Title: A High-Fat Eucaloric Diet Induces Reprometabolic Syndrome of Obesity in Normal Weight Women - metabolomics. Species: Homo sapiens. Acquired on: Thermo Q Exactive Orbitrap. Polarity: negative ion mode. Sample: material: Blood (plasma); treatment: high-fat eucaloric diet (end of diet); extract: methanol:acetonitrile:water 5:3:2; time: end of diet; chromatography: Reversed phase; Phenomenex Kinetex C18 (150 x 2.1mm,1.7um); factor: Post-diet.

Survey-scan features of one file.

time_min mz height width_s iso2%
3.78 778.562 5.1e5 4 12
3.78 802.561 4.3e5 4 -
3.79 112.984 5.5e6 2 -
3.79 115.919 7.0e5 5 -
3.80 343.995 2.6e6 2 -
3.80 128.034 2.3e6 1 -
3.80 100.932 2.1e6 4 -
3.80 144.922 1.2e6 4 -
3.80 184.915 5.6e5 3 -
3.80 87.007 5.3e5 3 -
3.80 566.347 9.7e5 4 -
3.80 568.363 7.0e5 4 7
3.80 588.331 4.5e5 3 -
3.81 127.000 2.7e6 5 -
3.81 834.530 2.1e6 4 15
3.81 88.003 7.1e5 2 -
3.81 347.003 5.0e5 3 -
3.82 141.016 3.5e6 4 -
3.82 580.363 7.7e5 4 -
3.82 194.905 4.3e6 17 -
3.82 158.938 2.5e6 5 -
3.82 173.104 9.9e5 6 -
3.82 235.974 7.2e5 12 -
3.82 135.970 6.8e5 17 -
3.82 195.905 6.3e5 17 -
3.82 582.379 4.4e5 4 -
3.83 145.097 5.6e5 8 -
3.84 121.028 1.1e6 8 -
3.86 83.024 5.3e6 6 -
3.87 106.040 1.1e7 3 -
3.87 109.039 2.5e6 24 -
3.87 91.029 1.7e6 8 -
3.87 132.056 1.5e6 13 -
3.87 118.926 1.1e6 2 -
3.87 120.055 1.1e6 13 -
3.87 145.051 9.7e5 16 -
3.87 107.035 9.0e5 5 -
3.87 136.050 8.0e5 27 -
3.87 148.051 7.0e5 25 -
3.87 171.067 5.4e5 12 -
3.87 159.067 5.2e5 12 -
3.87 150.066 5.2e5 23 -
3.87 157.051 5.2e5 12 -
3.87 163.062 5.2e5 21 -
3.87 131.035 5.0e5 4 -
3.87 389.310 4.5e5 6 -
3.87 138.066 4.2e5 20 -
3.88 540.331 1.2e6 7 6
3.88 554.347 1.0e6 6 7
3.88 234.976 8.5e5 13 -
3.89 220.960 4.3e5 16 -
3.92 106.040 9.6e6 4 -
3.93 196.901 9.7e5 4 15
3.96 91.029 1.7e6 7 -
3.97 96.959 1.8e6 18 -
3.97 140.985 1.4e6 48 -
4.00 106.040 6.6e6 4 -
4.01 89.023 1.4e6 10 -
4.02 83.024 4.2e6 4 -
4.05 134.893 2.4e6 15 -
4.05 216.853 1.6e6 9 -
4.05 294.831 1.2e6 7 10
4.05 94.979 2.6e6 5 -
4.05 136.890 7.5e5 15 -
4.06 106.040 6.2e6 3 -
4.06 83.024 4.6e6 5 -
4.06 97.039 1.0e6 35 -
4.06 82.028 9.5e5 30 -
4.06 96.968 7.8e5 19 -
4.08 94.979 3.0e6 2 -
4.10 116.927 2.1e7 18 -
4.11 106.040 4.6e6 2 -
4.12 94.979 2.7e6 1 -
4.14 83.024 5.2e6 4 -
4.14 106.040 4.8e6 4 -
4.16 172.993 1.7e6 9 17
4.16 187.009 1.5e6 9 -
4.16 208.961 1.3e6 10 -
4.16 222.976 1.1e6 10 -
4.16 201.025 9.3e5 22 -
4.16 162.893 9.2e5 30 -
4.16 158.978 1.0e6 10 -
4.16 68.013 1.0e6 40 -
4.16 122.035 8.2e5 27 -
4.16 160.892 6.1e5 33 -
4.16 107.024 5.9e5 25 -
4.16 159.893 5.7e5 31 -
4.16 95.024 5.2e5 35 -
4.17 94.979 3.0e6 5 -
4.18 156.894 5.2e5 32 -
4.21 188.971 1.2e6 15 -
4.21 202.987 9.2e5 15 -
4.23 83.024 4.8e6 17 -
4.23 217.003 5.3e5 14 -
4.24 174.955 9.3e5 16 -
4.41 116.927 9.6e6 13 -
4.44 94.979 3.3e6 7 -
4.45 172.957 2.1e6 57 -
4.63 94.979 3.0e6 12 -
4.67 83.024 2.7e6 3 -
4.69 94.979 3.3e6 7 -
4.77 83.024 2.6e6 2 -
4.96 94.979 2.7e6 2 -
